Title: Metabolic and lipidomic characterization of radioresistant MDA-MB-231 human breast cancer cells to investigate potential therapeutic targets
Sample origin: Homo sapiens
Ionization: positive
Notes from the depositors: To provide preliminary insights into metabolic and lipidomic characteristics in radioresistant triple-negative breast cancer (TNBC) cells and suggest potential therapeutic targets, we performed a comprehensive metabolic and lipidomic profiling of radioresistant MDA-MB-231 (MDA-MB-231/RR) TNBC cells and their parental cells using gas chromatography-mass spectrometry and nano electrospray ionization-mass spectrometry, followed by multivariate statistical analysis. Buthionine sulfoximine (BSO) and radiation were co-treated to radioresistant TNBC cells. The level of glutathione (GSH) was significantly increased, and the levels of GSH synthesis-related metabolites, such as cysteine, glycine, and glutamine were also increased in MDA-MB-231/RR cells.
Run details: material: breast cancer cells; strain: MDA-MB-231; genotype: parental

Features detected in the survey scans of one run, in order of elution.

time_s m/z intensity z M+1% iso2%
29 823.0 1.9e4 - - -
29 1072.0 1.9e4 - - -
29 811.3 1.7e4 - - -
29 836.3 1.6e4 - - -
29 1058.6 1.5e4 1 57 -
29 826.0 1.5e4 - - -
29 808.6 2.4e4 - - -
29 815.2 2.2e4 - - -
29 579.5 1.9e4 - - -
29 1168.0 1.7e4 - - -
29 830.6 1.7e4 - - -
29 591.1 1.6e4 - - -
29 773.3 1.6e4 - - -
29 806.5 1.6e4 - - -
29 522.7 1.5e4 - - -
29 822.0 2.1e4 - - -
29 565.1 1.6e4 - - -
30 804.8 3.1e4 - - -
30 789.3 2.9e4 - - -
30 706.5 2.7e4 - - -
30 611.4 2.0e4 - - -
30 986.5 1.9e4 - - -
30 614.9 1.9e4 - - -
30 794.5 1.8e4 - - -
30 1168.5 1.5e4 1 107 -
30 731.3 1.5e4 - - -
30 1014.3 2.4e4 1 65 -
30 704.5 2.1e4 - - -
30 1041.0 1.8e4 - - -
30 579.7 1.8e4 - - -
30 480.6 1.7e4 - - -
30 809.4 1.7e4 - - -
30 1038.4 1.6e4 - - -
30 679.8 1.5e4 - - -
30 1043.0 1.5e4 - - -
30 704.2 2.1e4 - - -
30 508.6 2.0e4 - - -
30 775.3 1.8e4 - - -
30 624.2 1.8e4 - - -
30 748.5 1.8e4 - - -
30 612.9 1.8e4 - - -
30 685.0 1.7e4 - - -
30 532.4 1.7e4 - - -
30 825.8 1.7e4 - - -
30 627.4 1.6e4 - - -
30 843.1 1.5e4 - - -
30 744.4 1.5e4 1 68 -
30 816.9 3.0e4 - - -
30 804.7 2.7e4 - - -
30 768.5 2.5e4 - - -
30 734.9 2.0e4 - - -
30 595.8 1.9e4 - - -
30 896.1 1.8e4 1 89 -
30 791.1 1.8e4 - - -
30 735.5 1.7e4 - - -
30 920.5 1.6e4 - - -
30 643.0 1.6e4 - - -
30 591.8 1.5e4 - - -
30 611.8 2.6e4 - - -
30 577.0 2.5e4 - - -
30 816.3 2.5e4 - - -
30 758.1 2.3e4 - - -
30 834.0 2.0e4 - - -
30 1014.5 2.0e4 1 44 -
30 808.9 2.0e4 - - -
30 1034.6 1.9e4 - - -
30 831.3 1.9e4 - - -
30 1070.4 1.9e4 1 98 -
30 504.6 1.8e4 - - -
30 1033.7 1.7e4 - - -
30 836.5 1.7e4 - - -
30 684.1 1.7e4 - - -
30 1071.4 1.6e4 - - -
30 773.8 1.5e4 - - -
30 707.6 1.5e4 - - -
30 578.6 3.1e4 - - -
30 703.4 2.4e4 - - -
30 580.6 1.7e4 - - -
30 1033.2 1.7e4 1 101 -
30 826.9 1.6e4 - - -
30 730.4 1.5e4 - - -
30 687.2 1.5e4 - - -
30 823.6 1.5e4 - - -
30 564.3 2.0e4 - - -
30 718.4 2.0e4 - - -
30 825.0 1.9e4 - - -
30 796.8 1.8e4 - - -
30 1015.0 1.7e4 - - -
30 769.4 1.7e4 - - -
30 614.5 1.7e4 - - -
30 1096.9 1.6e4 - - -
30 792.4 1.6e4 - - -
30 824.7 2.3e4 1 82 -
30 813.6 2.1e4 - - -
30 842.7 2.0e4 - - -
30 770.4 1.8e4 - - -
30 749.4 1.7e4 - - -
30 774.9 2.1e4 - - -
30 630.8 1.7e4 - - -
30 1034.5 1.6e4 - - -
